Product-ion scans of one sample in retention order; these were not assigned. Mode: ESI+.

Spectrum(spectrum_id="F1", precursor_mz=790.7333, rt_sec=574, peak_mz=[237.2202, 311.2570, 491.4080, 493.4239, 508.5049, 519.4396, 520.4442, 521.4545, 545.4542, 547.4711, 549.4862, 573.4868, 575.5028, 601.5172, 603.5338, 773.6631], i=[2.0, 2.5, 44.5, 19.5, 3.0, 100.0, 2.4, 8.0, 5.9, 84.6, 9.4, 13.9, 29.3, 4.2, 2.1, 10.0])

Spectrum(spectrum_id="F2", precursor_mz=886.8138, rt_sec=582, peak_mz=[88.1129, 311.2540, 339.2880, 547.4764, 569.4545, 573.4856, 575.5015, 587.4629, 597.4838, 601.5140, 602.5178, 603.5317, 604.5362, 615.5016, 617.5103, 851.7087, 868.7850, 869.7236], i=[10.3, 3.3, 15.4, 6.8, 5.0, 10.8, 67.7, 15.7, 3.0, 43.4, 3.5, 100.0, 9.0, 5.5, 6.0, 11.7, 3.1, 36.5])

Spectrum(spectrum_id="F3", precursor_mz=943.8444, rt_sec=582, peak_mz=[591.4969, 592.4977, 602.5168, 603.5293, 604.5357, 617.5121, 618.5117, 619.5262, 620.5287, 626.5157, 627.5343, 628.5344, 630.5528, 643.5251, 644.5305, 656.5649, 908.7740, 926.7839], i=[15.2, 30.1, 19.5, 24.6, 44.5, 12.5, 23.5, 55.0, 100.0, 11.9, 14.7, 34.4, 16.3, 31.2, 63.3, 18.4, 78.6, 49.8])

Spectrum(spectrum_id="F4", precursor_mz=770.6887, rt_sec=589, peak_mz=[467.4031, 469.4152, 470.4158, 471.4151, 495.4292, 496.4296, 497.4371, 498.4468, 499.4608, 521.4550, 523.4747, 524.4702, 525.4773, 549.4856, 552.5016, 579.5236, 581.5351, 629.5461], i=[13.2, 26.0, 26.3, 12.0, 40.3, 26.5, 54.5, 33.1, 21.0, 16.3, 22.6, 44.4, 21.7, 20.4, 33.9, 19.0, 14.4, 100.0])

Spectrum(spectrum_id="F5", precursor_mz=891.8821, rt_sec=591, peak_mz=[88.1133, 547.4715, 574.4869, 577.5166, 578.5215, 591.4943, 592.4998, 593.5124, 603.5343, 604.5369, 605.5431, 631.5668, 632.5697, 809.6704, 823.6737, 856.7397, 874.7595, 891.8787], i=[11.5, 20.1, 8.0, 25.1, 26.5, 18.5, 45.9, 9.8, 23.2, 45.6, 10.8, 9.9, 21.1, 11.3, 9.5, 8.3, 34.1, 100.0])

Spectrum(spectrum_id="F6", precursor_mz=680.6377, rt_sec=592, peak_mz=[409.3806, 439.2005, 495.2634, 551.3259, 607.3873, 663.4530, 680.6333], i=[5.9, 4.6, 21.2, 22.4, 32.9, 100.0, 20.0])

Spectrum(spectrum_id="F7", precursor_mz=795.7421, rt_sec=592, peak_mz=[494.4246, 495.4307, 496.4348, 497.4482, 520.4449, 521.4469, 522.4547, 523.4615, 524.4643, 548.4745, 549.4781, 550.4825, 551.4908, 552.4962, 576.5052, 577.5082, 578.5118, 580.5240], i=[40.8, 63.8, 53.2, 18.8, 13.5, 36.3, 70.3, 100.0, 79.7, 19.0, 44.5, 63.1, 53.4, 49.9, 17.2, 36.7, 43.4, 13.1])

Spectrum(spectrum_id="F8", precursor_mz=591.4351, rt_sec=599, peak_mz=[123.1122, 149.1331, 197.0779, 237.1163, 245.2368, 251.1179, 259.2514, 263.1303, 285.1382, 313.2711, 469.3176, 509.3625, 535.3918, 573.4318, 573.4706, 574.4022, 589.5247, 591.4346], i=[1.6, 1.7, 12.5, 2.0, 1.1, 1.4, 0.8, 2.1, 0.9, 1.4, 1.5, 1.2, 1.6, 2.9, 1.2, 0.8, 1.2, 100.0])

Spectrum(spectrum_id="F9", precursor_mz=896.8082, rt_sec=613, peak_mz=[205.1960, 271.2431, 289.2538, 309.2441, 339.2904, 549.4883, 551.5052, 573.4872, 575.5034, 597.4882, 599.5038, 601.5197, 623.5048, 625.5200, 627.5342, 629.5522, 861.7333, 879.7446], i=[5.6, 10.7, 12.7, 7.2, 24.4, 14.6, 17.9, 100.0, 12.6, 39.0, 12.0, 6.7, 11.5, 11.1, 88.8, 8.3, 8.3, 41.1])

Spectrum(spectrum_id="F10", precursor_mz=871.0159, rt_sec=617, peak_mz=[233.1892, 313.2730, 339.2894, 547.4707, 549.4868, 571.4717, 573.4866, 575.5015, 597.4720, 597.5015, 599.4937, 601.5128, 602.5222, 603.5319, 627.5322, 835.7040, 853.6870, 853.7296], i=[24.9, 5.0, 9.5, 59.8, 10.1, 40.5, 46.9, 12.7, 5.4, 4.4, 14.1, 100.0, 6.2, 58.8, 10.4, 4.3, 5.7, 17.6])

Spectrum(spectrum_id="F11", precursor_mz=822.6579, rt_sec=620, peak_mz=[239.2357, 265.2517, 313.2719, 521.4551, 523.4685, 549.4843, 551.5009, 577.5153, 605.5457, 805.7253, 820.1243], i=[2.8, 2.3, 3.3, 6.2, 84.8, 100.0, 53.5, 83.7, 2.9, 4.6, 2.6])

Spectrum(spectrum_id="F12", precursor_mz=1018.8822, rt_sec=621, peak_mz=[88.1137, 549.4857, 550.4861, 576.4844, 577.5135, 577.5281, 625.5144, 629.5451, 677.4260, 854.7256, 879.7453, 958.7465, 959.7410, 983.8964, 1001.6313, 1001.6912, 1001.7283, 1018.8773], i=[13.3, 4.6, 3.4, 4.1, 3.5, 2.5, 2.4, 2.5, 2.5, 6.4, 3.6, 3.5, 3.8, 3.1, 3.1, 44.9, 27.7, 100.0])

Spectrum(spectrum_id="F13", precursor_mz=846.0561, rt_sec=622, peak_mz=[522.4424, 545.4645, 546.4761, 547.4738, 548.4757, 549.4961, 563.5079, 573.4789, 574.4685, 575.4975, 576.5118, 577.5150, 591.5299, 601.5078, 603.5189, 603.5414, 827.7485, 829.7192], i=[4.0, 4.1, 4.1, 44.8, 8.1, 9.5, 18.6, 31.7, 4.2, 33.8, 17.4, 100.0, 5.6, 4.3, 3.5, 10.6, 3.3, 11.7])

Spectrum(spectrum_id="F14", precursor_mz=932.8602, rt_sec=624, peak_mz=[74.0993, 88.1134, 102.1281, 915.8904, 932.8593], i=[0.9, 11.1, 10.2, 0.5, 100.0])

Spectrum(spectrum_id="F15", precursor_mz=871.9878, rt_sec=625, peak_mz=[339.2978, 545.4639, 547.4628, 549.4832, 573.4864, 574.4921, 575.5013, 577.4989, 599.5081, 601.4954, 601.5251, 602.5042, 603.5328, 627.5382, 629.5479, 784.5468, 854.7169, 855.7415], i=[7.4, 3.8, 9.3, 11.8, 59.5, 4.3, 16.9, 5.9, 7.4, 6.0, 11.2, 6.0, 100.0, 5.1, 5.5, 5.4, 4.8, 7.2])

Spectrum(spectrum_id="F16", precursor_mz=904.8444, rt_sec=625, peak_mz=[340.2926, 341.2930, 577.5091, 578.5134, 579.5148, 601.5151, 602.5200, 603.5256, 604.5291, 605.5348, 606.5433, 607.5453, 630.5515, 631.5515, 632.5591, 633.5604, 869.7783, 887.7850], i=[4.3, 3.6, 8.7, 10.2, 7.1, 5.5, 24.1, 66.1, 100.0, 93.9, 63.9, 39.4, 4.0, 6.3, 9.5, 6.4, 4.4, 30.1])

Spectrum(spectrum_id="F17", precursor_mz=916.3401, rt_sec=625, peak_mz=[610.8722, 611.8774, 612.8831, 613.8894, 614.8932, 633.6371, 916.3372], i=[4.9, 48.5, 43.7, 17.7, 2.4, 1.5, 100.0])

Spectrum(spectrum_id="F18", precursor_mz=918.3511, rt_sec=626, peak_mz=[612.8845, 613.8893, 614.8950, 918.3489], i=[13.1, 95.9, 13.6, 100.0])

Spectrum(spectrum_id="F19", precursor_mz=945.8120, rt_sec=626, peak_mz=[88.1124, 89.0719, 89.1158, 885.7757, 942.8584], i=[100.0, 3.1, 11.0, 2.6, 2.8])

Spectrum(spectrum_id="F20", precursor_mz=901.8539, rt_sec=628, peak_mz=[263.2364, 339.2880, 340.2933, 550.4903, 575.5017, 576.5046, 577.5176, 578.5204, 601.5155, 602.5198, 603.5311, 604.5342, 628.5368, 629.5496, 630.5511, 866.7670, 884.7747, 898.9246], i=[14.2, 20.8, 29.9, 9.1, 19.3, 28.4, 14.2, 22.6, 72.5, 91.1, 75.9, 100.0, 13.5, 14.7, 30.9, 15.6, 64.6, 9.1])

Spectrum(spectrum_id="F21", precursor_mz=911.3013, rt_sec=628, peak_mz=[339.2865, 603.5336, 606.8524, 607.8531, 608.8336, 608.8610, 609.8679, 610.8672, 611.5054, 611.8678, 612.8639, 613.9230, 623.4884, 627.5378, 628.5346, 892.7750, 905.7662, 911.2937], i=[5.6, 4.3, 11.1, 13.6, 7.1, 9.9, 10.7, 8.4, 3.6, 13.2, 7.2, 3.6, 4.0, 3.6, 16.1, 3.5, 34.2, 100.0])

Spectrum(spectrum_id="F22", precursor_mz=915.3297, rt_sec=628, peak_mz=[589.5164, 590.5172, 603.5254, 604.5303, 610.8702, 611.8796, 612.8889, 613.8893, 615.5255, 616.5343, 629.5496, 632.6294, 633.6388, 650.6465, 896.8715, 897.7885, 897.8901, 915.3351], i=[9.9, 12.7, 12.7, 12.7, 31.6, 35.3, 19.7, 6.7, 57.4, 22.9, 7.8, 43.7, 12.0, 12.3, 11.2, 5.6, 8.1, 100.0])

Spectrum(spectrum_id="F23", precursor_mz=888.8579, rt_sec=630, peak_mz=[251.2369, 265.2526, 339.2902, 563.5027, 575.5031, 577.5186, 589.5170, 591.5310, 601.5185, 603.5327, 615.5342, 617.5496, 629.5497, 853.7619, 871.7753, 885.9562], i=[2.6, 4.4, 7.2, 19.2, 8.6, 13.2, 100.0, 26.1, 15.9, 78.8, 12.3, 10.7, 12.5, 3.0, 20.0, 3.7])

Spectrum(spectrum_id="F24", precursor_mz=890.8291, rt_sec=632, peak_mz=[564.5065, 565.5125, 577.5082, 578.5265, 579.5223, 589.5175, 590.5193, 591.5257, 592.5377, 593.5392, 602.5219, 603.5292, 604.5359, 605.5363, 616.5382, 617.5376, 619.5579, 873.7830], i=[11.9, 10.9, 7.4, 8.7, 7.8, 23.3, 74.3, 100.0, 18.8, 19.9, 14.5, 33.9, 39.0, 46.6, 7.6, 15.9, 7.3, 13.8])

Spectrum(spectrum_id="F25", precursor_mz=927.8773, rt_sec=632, peak_mz=[205.1943, 265.2518, 271.2415, 272.2449, 289.2521, 290.2559, 339.2888, 340.2928, 601.5135, 602.5220, 603.5319, 604.5356, 627.5327, 628.5357, 630.5512, 892.7804, 910.7919, 924.8514], i=[5.8, 4.0, 10.2, 6.1, 15.8, 10.5, 20.6, 12.9, 3.6, 6.2, 75.8, 100.0, 46.2, 68.2, 7.6, 11.7, 46.1, 4.8])

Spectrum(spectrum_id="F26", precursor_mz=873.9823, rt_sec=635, peak_mz=[549.4899, 550.4902, 573.4848, 574.4921, 574.5224, 575.5015, 575.5258, 576.5090, 577.5035, 591.5322, 591.5567, 601.5129, 603.5199, 603.5437, 604.5364, 604.5647, 786.5716, 786.6058], i=[21.3, 30.3, 63.6, 100.0, 14.5, 64.6, 30.0, 38.2, 53.8, 36.0, 18.4, 21.4, 81.0, 39.1, 91.8, 23.3, 21.3, 24.5])

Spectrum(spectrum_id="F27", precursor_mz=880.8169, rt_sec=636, peak_mz=[266.2585, 577.5185, 578.5226, 579.5235, 580.5242, 581.5291, 603.5331, 604.5416, 605.5378, 606.5425, 607.5491, 608.5586, 609.5597, 863.7971, 880.8109], i=[0.7, 3.2, 8.7, 18.7, 26.6, 14.6, 1.4, 2.1, 8.5, 12.3, 7.8, 0.7, 0.7, 0.9, 100.0])

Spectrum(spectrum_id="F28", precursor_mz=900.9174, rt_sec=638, peak_mz=[263.2361, 265.2525, 271.2402, 289.2514, 313.2738, 339.2887, 549.4836, 575.5020, 577.5178, 601.5176, 603.5334, 627.5331, 629.5490, 631.5644, 865.7632, 883.7690, 897.9200], i=[2.4, 2.4, 3.7, 6.7, 4.9, 9.7, 2.3, 8.7, 100.0, 93.7, 69.3, 23.1, 8.5, 5.5, 4.3, 21.8, 2.6])

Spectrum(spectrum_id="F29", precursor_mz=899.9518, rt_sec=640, peak_mz=[575.4822, 575.5079, 576.5012, 577.5191, 599.5121, 600.5070, 600.6182, 601.5191, 602.5206, 603.5345, 604.5250, 617.5333, 617.5612, 627.5455, 629.5587, 630.5484, 881.8112, 882.7887], i=[15.3, 30.8, 33.2, 63.8, 15.0, 30.5, 13.9, 83.3, 19.5, 100.0, 15.4, 21.8, 15.5, 24.2, 32.3, 21.9, 23.3, 19.4])

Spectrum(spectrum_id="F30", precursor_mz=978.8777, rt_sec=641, peak_mz=[271.2415, 289.2510, 339.2874, 391.3198, 601.5183, 603.5305, 605.5456, 627.5319, 629.5485, 631.5630, 651.5344, 653.5469, 655.5639, 657.5791, 679.5643, 943.8104, 961.8193, 975.7186], i=[4.8, 5.4, 11.1, 4.0, 8.4, 9.7, 4.8, 32.6, 30.9, 18.5, 4.9, 12.4, 100.0, 7.9, 40.9, 6.2, 57.1, 3.8])

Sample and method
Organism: Homo sapiens
Sample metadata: genotype: TM6SF2 E167K overexpression; treatment: BSA-oleic acid; strain: HuH-7_Lok; time: 24 hours; method: positive mode QTOF; material: cells; medium: delipidated serum DMEM; dose: 200 uM
Data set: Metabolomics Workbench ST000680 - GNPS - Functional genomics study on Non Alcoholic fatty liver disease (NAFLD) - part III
